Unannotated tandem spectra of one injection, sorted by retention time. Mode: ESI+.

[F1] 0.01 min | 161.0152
m/z (Th),Height
56.9665,46
98.9774,1000
116.9881,484
119.0212,94
132.9606,131
134.9988,122
145.0000,73
149.0260,52
150.9714,65
161.0148,55

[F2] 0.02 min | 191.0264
m/z (Th),Height
70.0670,98
98.9775,1000
116.9882,531
119.0212,97
132.9607,199
134.9989,147
145.0000,124
150.9715,121
163.0210,92
187.0113,94

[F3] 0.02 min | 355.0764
m/z (Th),Height
70.0671,522
71.0875,201
73.0488,980
86.0985,175
91.0596,1000
149.0262,961
167.0372,149
285.0148,784
286.0147,171
355.0762,535

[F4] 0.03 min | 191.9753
m/z (Th),Height
70.0670,125
98.9775,1000
116.9882,519
119.0213,107
132.9607,216
134.9989,145
145.0001,170
150.9715,135
187.0113,115
191.9749,107

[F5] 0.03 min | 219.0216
m/z (Th),Height
70.0671,604
98.9775,1000
116.9883,491
132.9607,570
145.0001,653
149.0260,487
150.9716,325
181.1004,437
187.0114,439
191.9750,370

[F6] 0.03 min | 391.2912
m/z (Th),Height
70.0671,370
73.0488,885
91.0596,1000
149.0261,456
229.1588,173
285.0147,703
286.0146,177
355.0762,365
356.0765,135
359.0346,117

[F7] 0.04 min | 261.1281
m/z (Th),Height
70.0671,1000
73.0488,484
91.0595,382
98.9775,223
120.0832,387
136.0782,462
149.0261,600
181.1006,243
245.1327,342
261.1280,556

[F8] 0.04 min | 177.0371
m/z (Th),Height
98.9774,1000
116.9882,554
119.0212,117
132.9606,151
134.9989,168
145.0000,83
149.0260,84
150.9715,106
161.0149,58
163.0209,74

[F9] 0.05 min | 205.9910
m/z (Th),Height
70.0671,219
98.9775,1000
116.9883,500
132.9608,321
134.9990,151
145.0002,290
150.9716,188
181.1004,194
187.0115,211
191.9750,182

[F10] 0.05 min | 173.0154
m/z (Th),Height
70.0670,58
98.9775,1000
116.9882,539
119.0212,102
132.9606,139
134.9989,152
145.0000,94
149.0260,94
150.9715,95
163.0210,50

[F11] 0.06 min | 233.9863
m/z (Th),Height
70.0671,1000
73.0488,362
98.9776,575
120.0833,289
132.9608,330
136.0782,352
149.0261,546
181.1005,326
191.9751,317
211.1479,340

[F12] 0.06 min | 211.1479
m/z (Th),Height
70.0671,318
98.9776,1000
116.9883,467
132.9608,379
145.0001,286
149.0261,190
150.9716,208
181.1004,203
187.0115,182
191.9750,166

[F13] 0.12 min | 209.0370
m/z (Th),Height
70.0671,233
98.9776,1000
116.9883,476
132.9608,389
145.0002,203
149.0261,157
150.9717,241
181.1005,166
187.0115,139
191.9751,195

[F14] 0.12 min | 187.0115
m/z (Th),Height
70.0671,78
98.9775,1000
116.9883,515
119.0213,99
132.9607,182
134.9990,130
145.0001,106
150.9716,114
163.0211,69
187.0114,69

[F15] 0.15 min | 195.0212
m/z (Th),Height
70.0671,115
98.9775,1000
116.9883,528
132.9608,218
134.9990,156
145.0001,202
150.9716,133
163.0211,127
187.0114,142
191.9750,118

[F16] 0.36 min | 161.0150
m/z (Th),Height
56.9665,49
98.9774,1000
116.9881,465
119.0211,93
132.9606,123
134.9988,114
144.9999,63
149.0260,49
150.9714,57
161.0148,48

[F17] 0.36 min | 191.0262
m/z (Th),Height
70.0670,98
98.9775,1000
116.9882,501
119.0213,101
132.9607,205
134.9989,137
145.0001,131
150.9715,120
163.0211,91
187.0114,91

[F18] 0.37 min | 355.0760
m/z (Th),Height
57.0717,114
70.0671,278
71.0875,168
73.0488,988
91.0596,1000
149.0261,757
269.0031,114
285.0147,854
286.0146,195
355.0762,593

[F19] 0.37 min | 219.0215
m/z (Th),Height
70.0671,547
98.9776,1000
116.9883,470
132.9608,597
145.0002,687
149.0262,479
150.9717,321
181.1006,389
187.0116,420
191.9751,333

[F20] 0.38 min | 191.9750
m/z (Th),Height
70.0671,107
98.9775,1000
116.9883,537
119.0213,118
132.9607,230
134.9990,155
145.0001,163
150.9716,136
187.0114,131
191.9749,128

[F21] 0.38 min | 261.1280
m/z (Th),Height
70.0672,1000
73.0488,600
91.0596,445
98.9776,199
120.0833,365
136.0783,439
149.0262,598
181.1006,251
245.1329,321
261.1281,494

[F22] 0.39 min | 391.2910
m/z (Th),Height
70.0672,413
73.0489,897
86.0986,131
91.0596,1000
149.0262,475
269.0036,136
285.0149,689
286.0147,166
355.0763,319
356.0764,141

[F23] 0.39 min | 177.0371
m/z (Th),Height
70.0670,54
98.9775,1000
116.9882,553
119.0212,113
132.9607,144
134.9989,162
145.0000,76
149.0260,77
150.9715,101
163.0210,70

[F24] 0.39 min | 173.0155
m/z (Th),Height
70.0670,52
98.9775,1000
116.9882,539
119.0213,100
132.9607,138
134.9989,156
145.0001,91
149.0261,86
150.9715,99
163.0210,55

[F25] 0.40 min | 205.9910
m/z (Th),Height
70.0671,214
98.9776,1000
116.9883,496
132.9608,323
145.0002,316
149.0262,143
150.9717,191
181.1005,188
187.0115,203
191.9751,190

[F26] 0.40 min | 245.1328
m/z (Th),Height
70.0672,1000
73.0488,556
91.0596,375
98.9777,432
132.9609,302
136.0784,411
149.0263,757
181.1006,345
191.9753,280
211.1482,264

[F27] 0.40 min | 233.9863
m/z (Th),Height
70.0672,1000
73.0488,315
98.9776,569
120.0833,278
132.9609,308
136.0783,303
149.0262,492
181.1006,339
191.9752,309
211.1480,334

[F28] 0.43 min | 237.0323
m/z (Th),Height
70.0671,1000
73.0488,335
98.9776,356
120.0833,318
132.9608,327
136.0783,290
145.0003,360
149.0262,534
181.1006,428
187.0116,304

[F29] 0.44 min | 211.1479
m/z (Th),Height
70.0671,322
98.9776,1000
116.9883,505
132.9608,396
145.0002,296
149.0261,180
150.9716,234
181.1005,241
187.0115,209
191.9751,207

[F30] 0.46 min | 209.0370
m/z (Th),Height
70.0671,227
98.9776,1000
116.9883,478
132.9608,406
134.9990,139
145.0002,223
150.9716,228
181.1005,162
187.0115,148
191.9750,186

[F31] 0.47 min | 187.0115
m/z (Th),Height
70.0670,74
98.9775,1000
116.9882,521
119.0212,104
132.9606,198
134.9989,139
145.0000,109
150.9715,110
163.0210,71
187.0113,71

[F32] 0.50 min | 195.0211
m/z (Th),Height
70.0671,113
98.9775,1000
116.9883,545
132.9607,239
134.9989,165
145.0001,199
150.9715,137
163.0211,129
187.0114,134
191.9749,130

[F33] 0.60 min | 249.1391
m/z (Th),Height
70.0671,579
84.0464,105
84.0828,218
86.0985,115
110.0736,1000
129.1047,177
149.0260,111
156.0796,296
231.1281,102
235.1231,164

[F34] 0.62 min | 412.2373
m/z (Th),Height
70.0671,471
73.0488,372
84.0829,474
91.0595,407
110.0736,1000
129.1048,460
156.0797,525
191.0802,538
231.1282,307
235.1231,318

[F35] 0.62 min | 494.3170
m/z (Th),Height
70.0671,426
104.9946,398
110.0736,502
129.1048,291
156.0797,341
186.9989,301
191.0802,1000
219.0869,375
235.1232,313
269.0033,278

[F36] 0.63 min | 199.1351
m/z (Th),Height
60.0573,193
70.0668,1000
84.0826,473
104.9942,353
110.0732,800
116.0726,172
129.1043,172
156.0791,306
175.1216,176
186.9982,139

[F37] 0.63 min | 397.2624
m/z (Th),Height
70.0670,360
84.0828,270
104.9945,737
110.0735,665
156.0795,362
186.9987,764
191.0800,631
219.0866,458
235.1229,324
269.0029,1000

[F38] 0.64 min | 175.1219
m/z (Th),Height
60.0573,237
70.0669,1000
84.0826,611
98.9773,507
101.0103,242
104.9942,662
110.0732,768
119.0209,331
156.0792,321
175.1216,262

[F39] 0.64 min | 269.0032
m/z (Th),Height
70.0668,856
84.0826,400
104.9942,754
110.0732,1000
129.1043,138
156.0791,292
186.9982,243
211.1220,80
235.1222,187
269.0020,234

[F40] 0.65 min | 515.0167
m/z (Th),Height
70.0670,109
104.9944,983
110.0734,144
186.9985,812
191.0798,447
219.0864,294
262.9856,154
269.0026,1000
344.9897,162
433.0110,138

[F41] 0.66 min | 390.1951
m/z (Th),Height
70.0669,294
84.0827,162
104.9943,1000
110.0733,674
129.1044,184
156.0793,213
186.9984,653
191.0797,338
219.0862,213
269.0023,681

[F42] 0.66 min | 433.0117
m/z (Th),Height
70.0669,168
104.9943,1000
110.0733,545
129.1044,147
156.0793,236
186.9984,867
191.0797,355
219.0863,297
269.0024,938
344.9895,156

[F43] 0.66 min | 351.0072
m/z (Th),Height
70.0669,445
84.0827,174
104.9943,543
110.0733,1000
129.1044,186
156.0793,245
186.9983,327
191.0797,169
219.0861,97
269.0021,326

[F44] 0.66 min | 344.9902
m/z (Th),Height
70.0668,426
84.0825,183
104.9942,539
110.0731,1000
129.1042,191
156.0790,253
186.9981,358
191.0794,193
219.0858,127
269.0018,390

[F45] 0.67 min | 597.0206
m/z (Th),Height
104.9942,634
186.9983,709
191.0796,674
202.9725,94
219.0862,524
269.0023,1000
284.9765,132
344.9894,93
355.0878,186
433.0107,173

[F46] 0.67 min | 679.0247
m/z (Th),Height
104.9943,855
186.9985,849
191.0797,818
202.9726,92
219.0863,608
269.0025,1000
284.9767,124
355.0880,178
383.0946,92
433.0109,140

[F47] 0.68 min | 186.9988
m/z (Th),Height
60.0572,330
70.0668,1000
84.0825,434
86.0982,190
104.9942,618
110.0732,596
116.0725,298
156.0791,217
175.1215,289
186.9980,269

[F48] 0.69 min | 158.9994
m/z (Th),Height
60.0572,270
70.0668,850
84.0825,1000
86.0981,265
98.9772,387
104.9941,338
110.0731,542
116.0725,245
129.1042,247
156.0790,220

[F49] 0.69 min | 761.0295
m/z (Th),Height
104.9945,303
134.0213,89
186.9988,313
191.0801,737
207.0544,88
219.0867,1000
235.0609,123
269.0031,402
355.0889,140
383.0956,105

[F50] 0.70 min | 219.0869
m/z (Th),Height
56.0512,90
70.0669,1000
72.0826,93
83.0624,108
84.0465,105
84.0827,498
91.0562,82
93.0467,125
110.0734,105
136.0640,107

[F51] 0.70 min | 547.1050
m/z (Th),Height
56.0512,50
68.0514,74
70.0669,1000
71.0702,47
83.0623,67
84.0464,136
84.0826,231
91.0562,89
93.0467,79
110.0734,36

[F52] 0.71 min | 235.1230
m/z (Th),Height
70.0669,1000
86.0983,460
102.0934,328
110.0733,451
116.0727,311
129.1045,225
136.0640,364
195.1160,467
229.1582,349
235.1226,682

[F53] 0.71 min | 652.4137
m/z (Th),Height
70.0669,1000
72.0825,111
84.0826,94
86.0983,121
110.0733,193
129.1044,113
147.0787,171
169.1362,125
183.1521,103
244.1328,666

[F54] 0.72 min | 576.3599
m/z (Th),Height
70.0669,1000
72.0825,125
84.0826,111
86.0983,149
110.0733,160
129.1044,128
147.0787,121
169.1362,100
230.1170,111
244.1327,626

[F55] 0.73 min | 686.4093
m/z (Th),Height
70.0669,1000
72.0825,129
86.0983,117
110.0733,92
120.0829,107
129.1044,90
147.0788,200
169.1362,139
197.1316,83
244.1328,742

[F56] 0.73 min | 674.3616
m/z (Th),Height
70.0669,1000
72.0826,125
84.0827,68
86.0983,114
110.0733,85
120.0829,99
129.1045,75
147.0788,172
169.1363,118
244.1329,550

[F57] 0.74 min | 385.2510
m/z (Th),Height
70.0669,1000
72.0825,131
84.0827,115
86.0983,219
110.0733,147
129.1044,126
215.1424,138
229.1582,368
230.1171,165
244.1329,484

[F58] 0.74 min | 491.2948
m/z (Th),Height
70.0669,1000
72.0825,111
86.0983,158
110.0733,146
129.1044,83
136.0778,79
147.0787,89
229.1581,258
230.1169,99
244.1327,452

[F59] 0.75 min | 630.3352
m/z (Th),Height
70.0670,1000
72.0826,102
86.0984,115
110.0734,82
120.0830,74
147.0789,103
169.1364,72
183.1523,77
229.1583,145
244.1330,344

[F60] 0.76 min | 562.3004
m/z (Th),Height
70.0670,1000
72.0826,98
86.0984,126
110.0734,86
129.1045,81
136.0780,106
183.1523,82
229.1583,297
230.1172,89
244.1330,403

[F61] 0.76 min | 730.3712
m/z (Th),Height
70.0670,1000
72.0826,107
86.0984,118
110.0734,80
120.0830,97
129.1045,60
147.0789,141
169.1364,91
226.1222,70
244.1331,432

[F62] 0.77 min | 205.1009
m/z (Th),Height
70.0669,1000
72.0825,244
86.0983,531
110.0733,240
116.0727,261
118.0672,190
136.0640,981
136.0777,184
146.0623,913
188.0735,317

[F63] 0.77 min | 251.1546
m/z (Th),Height
70.0668,1000
72.0824,207
84.0825,193
86.0982,392
110.0732,347
136.0638,850
136.0775,181
195.1157,192
229.1578,320
235.1221,193

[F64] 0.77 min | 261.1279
m/z (Th),Height
70.0668,1000
86.0981,405
110.0731,355
136.0638,793
136.0774,257
195.1156,259
229.1577,412
235.1220,287
244.1323,206
254.1644,254

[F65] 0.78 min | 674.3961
m/z (Th),Height
70.0669,1000
72.0825,113
84.0826,80
86.0983,121
110.0733,97
120.0829,97
129.1044,88
147.0788,139
169.1362,80
244.1328,406

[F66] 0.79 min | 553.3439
m/z (Th),Height
70.0668,1000
72.0824,109
84.0825,115
86.0981,132
110.0731,91
120.0827,60
129.1042,88
136.0776,78
229.1576,133
244.1322,172

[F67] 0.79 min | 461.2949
m/z (Th),Height
70.0669,1000
72.0825,138
84.0826,148
86.0983,193
110.0733,150
129.1044,114
136.0778,78
147.0787,64
229.1579,163
244.1325,186

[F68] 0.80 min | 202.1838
m/z (Th),Height
70.0668,1000
72.0824,229
84.0825,177
86.0982,426
110.0732,201
116.0725,167
136.0639,855
136.0773,187
146.0621,435
188.0733,193

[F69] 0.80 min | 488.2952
m/z (Th),Height
70.0667,1000
72.0823,120
84.0824,135
86.0981,172
110.0731,167
129.1041,125
136.0775,80
147.0784,72
229.1575,196
244.1322,279

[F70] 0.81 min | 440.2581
m/z (Th),Height
70.0669,1000
72.0825,129
84.0463,58
84.0826,167
86.0983,177
110.0733,132
129.1044,107
136.0778,76
229.1577,102
244.1322,127

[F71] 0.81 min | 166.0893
m/z (Th),Height
70.0669,982
72.0825,247
84.0826,170
86.0983,488
98.9773,443
116.0727,210
120.0829,272
136.0641,1000
136.0774,183
146.0623,608

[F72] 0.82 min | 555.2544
m/z (Th),Height
70.0668,1000
72.0824,117
84.0825,119
86.0981,133
110.0731,108
120.0827,74
129.1042,114
136.0776,89
229.1577,127
244.1323,231

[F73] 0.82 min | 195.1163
m/z (Th),Height
70.0667,1000
72.0824,211
86.0981,461
98.9771,213
110.0731,191
116.0724,213
136.0637,880
136.0773,253
146.0620,846
188.0731,438

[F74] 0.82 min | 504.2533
m/z (Th),Height
70.0668,1000
72.0824,122
84.0825,146
86.0982,165
110.0732,176
129.1043,149
136.0777,90
147.0786,82
229.1579,234
244.1326,325

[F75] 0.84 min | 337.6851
m/z (Th),Height
70.0669,1000
72.0825,187
84.0826,244
86.0982,271
110.0732,216
116.0726,101
129.1043,204
136.0778,120
229.1580,226
244.1327,243

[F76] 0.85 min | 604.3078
m/z (Th),Height
70.0669,1000
72.0826,131
84.0827,135
86.0983,144
110.0734,129
120.0830,101
129.1045,136
229.1583,129
230.1172,118
244.1330,487

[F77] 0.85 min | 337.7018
m/z (Th),Height
70.0668,1000
72.0825,179
84.0826,248
86.0982,259
110.0732,204
116.0726,94
129.1043,201
136.0777,123
229.1579,180
244.1325,206

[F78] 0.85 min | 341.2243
m/z (Th),Height
70.0668,1000
72.0825,173
84.0825,241
86.0982,245
110.0732,195
116.0726,89
129.1043,206
136.0777,124
229.1579,175
244.1325,196

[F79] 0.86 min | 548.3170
m/z (Th),Height
70.0669,1000
72.0826,128
84.0827,135
86.0983,153
110.0734,131
120.0830,85
129.1045,141
229.1583,161
230.1172,92
244.1330,340

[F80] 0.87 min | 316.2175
m/z (Th),Height
70.0668,1000
72.0825,202
84.0826,244
86.0982,289
110.0732,198
129.1043,196
136.0639,398
136.0776,133
229.1579,172
244.1326,193

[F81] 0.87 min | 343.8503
m/z (Th),Height
70.0669,1000
72.0826,178
84.0827,254
86.0983,248
110.0734,218
116.0728,87
129.1045,200
136.0780,116
229.1583,171
244.1330,198

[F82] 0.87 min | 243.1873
m/z (Th),Height
70.0669,1000
72.0825,193
84.0826,234
86.0982,398
110.0732,394
129.1043,165
136.0639,479
136.0777,242
195.1158,223
235.1222,440

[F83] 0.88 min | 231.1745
m/z (Th),Height
70.0669,1000
72.0825,191
84.0826,229
86.0983,385
110.0733,318
116.0727,158
129.1044,145
136.0640,476
136.0777,202
195.1159,126

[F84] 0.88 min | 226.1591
m/z (Th),Height
70.0668,1000
72.0824,209
84.0825,248
86.0982,414
110.0732,322
116.0725,163
136.0639,431
136.0775,178
146.0621,281
195.1157,221

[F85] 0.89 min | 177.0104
m/z (Th),Height
70.0668,1000
72.0824,227
84.0825,217
86.0982,496
98.9771,636
110.0731,235
116.0725,251
120.0827,292
136.0638,609
146.0621,637

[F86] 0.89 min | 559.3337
m/z (Th),Height
70.0670,1000
72.0827,118
84.0828,145
86.0985,145
110.0736,146
120.0832,78
129.1047,135
136.0781,80
229.1586,124
244.1333,314

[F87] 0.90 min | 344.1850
m/z (Th),Height
70.0670,1000
72.0826,170
84.0827,304
86.0984,252
110.0735,249
129.1046,233
136.0780,122
229.1585,171
244.1332,211
244.1694,91

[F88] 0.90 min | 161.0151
m/z (Th),Height
70.0668,855
84.0825,234
86.0982,477
98.9772,901
110.0732,224
116.0726,223
116.9879,227
120.0827,548
136.0638,1000
146.0621,792

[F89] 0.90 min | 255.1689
m/z (Th),Height
70.0669,1000
72.0826,146
84.0827,291
86.0983,326
110.0734,444
129.1045,159
136.0641,414
136.0779,210
195.1160,180
235.1225,307

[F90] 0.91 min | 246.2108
m/z (Th),Height
70.0669,1000
72.0826,156
84.0827,262
86.0983,334
110.0734,370
129.1045,146
136.0641,340
136.0779,214
195.1160,134
235.1225,199

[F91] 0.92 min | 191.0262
m/z (Th),Height
70.0669,1000
84.0826,232
86.0982,432
98.9773,330
110.0732,293
120.0828,242
136.0639,448
136.0777,226
146.0623,697
188.0735,409

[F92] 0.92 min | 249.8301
m/z (Th),Height
70.0669,1000
72.0825,172
84.0826,263
86.0983,349
110.0733,332
116.0727,141
129.1044,160
136.0640,545
136.0777,213
235.1223,202

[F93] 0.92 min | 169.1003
m/z (Th),Height
70.0669,1000
84.0826,241
86.0982,545
98.9772,797
110.0732,250
116.0726,263
120.0828,573
136.0639,872
136.0777,226
146.0622,974

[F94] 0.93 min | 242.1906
m/z (Th),Height
70.0669,1000
72.0825,162
84.0826,271
86.0983,379
110.0733,442
129.1044,176
136.0640,412
136.0778,223
195.1159,272
235.1224,312

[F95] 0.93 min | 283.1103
m/z (Th),Height
70.0669,1000
84.0826,281
86.0983,294
110.0733,322
129.1044,189
136.0640,608
136.0777,225
195.1159,238
244.1328,171
254.1648,229

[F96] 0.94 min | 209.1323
m/z (Th),Height
70.0669,1000
84.0826,261
86.0983,440
110.0733,326
129.1044,201
136.0640,489
136.0778,281
146.0623,937
188.0736,459
195.1159,258

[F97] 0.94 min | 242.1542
m/z (Th),Height
70.0669,1000
72.0826,138
84.0827,271
86.0983,374
110.0734,450
129.1045,186
136.0641,464
136.0779,299
195.1160,372
235.1226,433

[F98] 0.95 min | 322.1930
m/z (Th),Height
70.0670,1000
72.0827,169
84.0828,372
86.0984,304
110.0735,344
129.1046,303
136.0781,167
229.1586,191
244.1333,207
244.1696,121

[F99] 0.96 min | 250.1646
m/z (Th),Height
70.0669,1000
72.0826,135
84.0827,282
86.0983,357
110.0733,403
129.1045,183
136.0641,587
136.0778,335
195.1160,278
235.1226,268

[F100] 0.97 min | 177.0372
m/z (Th),Height
70.0668,762
86.0982,352
98.9772,853
110.0732,190
116.9879,272
120.0828,395
136.0639,513
136.0776,235
144.0830,205
146.0622,1000

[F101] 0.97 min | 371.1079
m/z (Th),Height
70.0671,1000
72.0827,147
84.0828,320
86.0985,232
110.0736,298
129.1047,292
136.0782,132
229.1586,184
244.1334,212
244.1697,111

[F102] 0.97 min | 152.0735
m/z (Th),Height
70.0668,403
84.0825,104
86.0982,317
98.9772,940
116.0726,97
116.9879,244
120.0827,346
136.0638,1000
144.0829,103
146.0621,504

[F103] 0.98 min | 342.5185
m/z (Th),Height
70.0671,1000
72.0827,157
84.0828,429
86.0985,263
110.0736,346
129.1047,338
136.0782,141
229.1587,197
244.1334,185
244.1697,119

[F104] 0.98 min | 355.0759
m/z (Th),Height
70.0670,1000
72.0827,145
84.0828,352
86.0985,236
110.0736,319
129.1047,319
136.0782,131
229.1586,202
244.1334,208
244.1697,126

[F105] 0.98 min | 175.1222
m/z (Th),Height
70.0668,585
86.0982,275
98.9772,731
116.9878,223
118.0670,188
120.0827,275
136.0638,378
136.0776,194
144.0829,207
146.0621,1000

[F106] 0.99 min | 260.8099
m/z (Th),Height
70.0669,1000
84.0827,250
86.0983,330
110.0734,403
129.1045,171
136.0641,479
136.0779,397
195.1161,449
235.1226,233
254.1650,462

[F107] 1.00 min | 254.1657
m/z (Th),Height
70.0670,1000
84.0828,273
86.0984,361
110.0734,517
136.0642,856
136.0780,389
195.1162,600
235.1228,507
251.1543,362
254.1653,784

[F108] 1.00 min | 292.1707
m/z (Th),Height
70.0669,1000
84.0827,296
86.0984,282
110.0734,547
129.1045,215
136.0641,956
136.0778,394
195.1161,770
251.1541,275
254.1651,516

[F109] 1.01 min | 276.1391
m/z (Th),Height
70.0669,1000
84.0827,238
86.0983,257
110.0733,507
136.0641,554
136.0778,460
195.1160,489
235.1225,297
254.1650,393
261.1273,265

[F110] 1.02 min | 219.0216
m/z (Th),Height
70.0669,521
86.0983,234
110.0733,172
118.0673,336
136.0640,487
136.0778,202
144.0831,210
146.0623,1000
188.0736,341
195.1159,184

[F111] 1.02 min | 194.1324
m/z (Th),Height
70.0669,672
86.0983,279
98.9773,411
118.0672,179
120.0829,249
136.0640,492
136.0778,238
144.0831,192
146.0623,1000
188.0735,529

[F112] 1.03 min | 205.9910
m/z (Th),Height
70.0669,588
86.0983,261
98.9773,180
118.0672,197
136.0640,415
136.0778,182
144.0831,201
146.0623,1000
188.0735,452
195.1158,236

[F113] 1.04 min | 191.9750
m/z (Th),Height
70.0668,751
86.0982,324
98.9772,521
110.0732,173
120.0828,289
136.0639,601
136.0777,263
144.0830,198
146.0622,1000
188.0734,565

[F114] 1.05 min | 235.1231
m/z (Th),Height
70.0669,672
84.0827,172
86.0983,280
110.0734,269
136.0641,1000
136.0777,339
146.0624,135
188.0737,146
195.1160,444
235.1225,235

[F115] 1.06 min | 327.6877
m/z (Th),Height
70.0671,1000
72.0827,159
84.0828,678
86.0985,337
110.0736,448
129.1047,460
136.0643,249
136.0781,180
229.1587,242
244.1335,176

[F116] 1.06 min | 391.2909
m/z (Th),Height
70.0671,1000
73.0488,148
84.0829,316
86.0985,213
91.0595,133
110.0736,243
129.1048,354
229.1588,205
244.1335,159
244.1698,135

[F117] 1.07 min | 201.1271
m/z (Th),Height
70.0669,780
86.0983,310
98.9773,310
110.0733,199
120.0828,237
136.0639,1000
136.0777,269
146.0623,959
188.0735,455
195.1158,446

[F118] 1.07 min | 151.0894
m/z (Th),Height
70.0668,273
86.0981,250
98.9771,1000
116.9878,278
120.0827,345
136.0638,511
136.0775,104
144.0828,115
146.0621,564
151.0887,94

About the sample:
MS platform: Q Exactive
Preparation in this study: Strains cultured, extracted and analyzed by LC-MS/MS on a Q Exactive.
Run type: pooled QC
Project: Tiny Earth JGI strains Batch 1
Keywords: Tiny Earth, JGI, Antibiotic Discovery
